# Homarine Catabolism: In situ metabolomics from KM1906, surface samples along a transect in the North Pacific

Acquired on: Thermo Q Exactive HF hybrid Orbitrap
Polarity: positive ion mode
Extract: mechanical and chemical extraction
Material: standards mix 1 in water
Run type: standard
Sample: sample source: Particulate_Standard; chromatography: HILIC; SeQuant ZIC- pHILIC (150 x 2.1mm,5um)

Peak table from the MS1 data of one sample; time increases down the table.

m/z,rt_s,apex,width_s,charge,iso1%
165.091,483,2.1e4,15,-,-
352.909,483,2.1e4,26,-,-
82.053,484,3.2e4,15,-,-
216.160,484,2.8e4,24,-,-
93.070,484,2.5e4,10,-,-
402.885,484,2.3e4,27,-,-
198.128,484,2.2e4,9,-,-
399.251,484,1.9e4,5,-,-
360.181,485,5.1e4,26,-,-
663.454,485,3.2e4,18,-,-
334.311,485,2.8e4,38,-,-
141.091,485,2.5e4,16,-,-
148.039,485,2.4e4,8,-,-
313.996,485,2.3e4,6,-,-
216.095,486,4.8e4,39,-,-
175.119,486,3.6e4,56,-,-
395.920,486,2.6e4,26,-,-
239.149,486,2.5e4,5,-,-
464.374,486,2.5e4,9,-,-
87.064,486,2.4e4,27,-,-
154.086,486,2.2e4,10,-,-
185.117,486,2.2e4,26,-,-
475.895,486,2.1e4,19,-,-
250.051,487,7.1e4,60,-,-
284.295,487,2.8e4,43,-,-
101.108,487,2.2e4,32,-,-
65.027,487,2.1e4,25,-,-
127.050,488,3.2e4,48,-,-
160.023,488,3.0e4,58,-,-
93.045,488,3.0e4,36,-,-
233.158,488,2.9e4,5,-,-
273.254,488,2.9e4,30,-,-
143.107,488,2.4e4,20,-,-
552.871,488,2.3e4,19,-,-
437.346,488,2.3e4,15,-,-
368.098,488,2.0e4,7,-,-
106.053,489,3.4e4,34,-,-
227.304,490,3.5e4,17,-,-
110.060,490,3.0e4,34,-,-
189.149,490,2.6e4,10,-,-
399.109,490,1.0e5,18,-,-
368.067,490,7.1e4,16,-,-
196.064,490,6.6e4,16,-,-
104.347,490,4.5e4,5,-,-
340.348,490,3.4e4,38,-,-
230.917,490,2.8e4,10,-,-
101.060,490,2.7e4,55,-,-
127.087,490,2.7e4,78,-,-
60.058,491,6.3e4,17,-,-
103.796,491,5.2e4,10,-,-
148.035,491,4.6e4,18,-,-
114.067,491,3.8e4,25,-,-
399.891,491,3.6e4,54,-,-
536.166,491,2.8e4,16,-,-
211.169,491,2.6e4,44,-,-
117.066,491,2.2e4,23,-,-
159.113,492,4.5e4,25,-,-
412.104,492,4.0e4,9,-,-
411.989,492,3.1e4,17,-,-
155.107,492,2.7e4,31,-,-
156.102,492,2.2e4,22,-,-
306.181,492,2.0e4,8,-,-
289.176,492,1.9e4,9,-,-
182.048,493,4.6e4,26,-,-
332.186,493,3.1e4,59,-,-
119.084,493,3.0e4,29,-,-
103.992,493,2.7e4,14,-,-
256.166,493,2.2e4,16,-,-
111.067,493,1.9e4,10,-,-
401.887,494,4.7e4,41,-,-
106.077,494,4.4e4,18,-,-
219.048,494,3.8e4,68,-,-
186.953,494,3.4e4,38,-,-
87.064,494,2.0e4,5,-,-
198.113,494,1.9e4,16,-,-
193.095,495,4.6e4,24,-,-
355.369,495,3.7e4,22,-,-
209.013,495,2.7e4,24,-,-
202.043,495,2.2e4,14,-,-
198.128,495,2.1e4,12,-,-
99.092,495,2.1e4,10,-,-
179.064,495,1.9e4,10,-,-
371.327,496,3.3e4,11,-,-
121.966,496,2.4e4,16,-,-
84.056,496,2.4e4,11,-,-
159.149,496,2.3e4,29,-,-
257.267,496,2.1e4,8,-,-
104.149,496,2.0e4,16,-,-
115.964,497,2.5e4,7,-,-
304.248,497,2.3e4,43,-,-
194.998,497,2.1e4,27,-,-
245.115,497,2.0e4,7,-,-
211.108,498,2.6e4,26,-,-
266.100,498,2.1e4,13,-,-
112.095,499,2.7e4,13,-,-
261.243,499,2.3e4,6,-,-
552.872,499,2.3e4,12,-,-
366.373,500,3.1e4,57,-,-
141.091,500,2.1e4,24,-,-
185.173,500,2.7e4,19,-,-
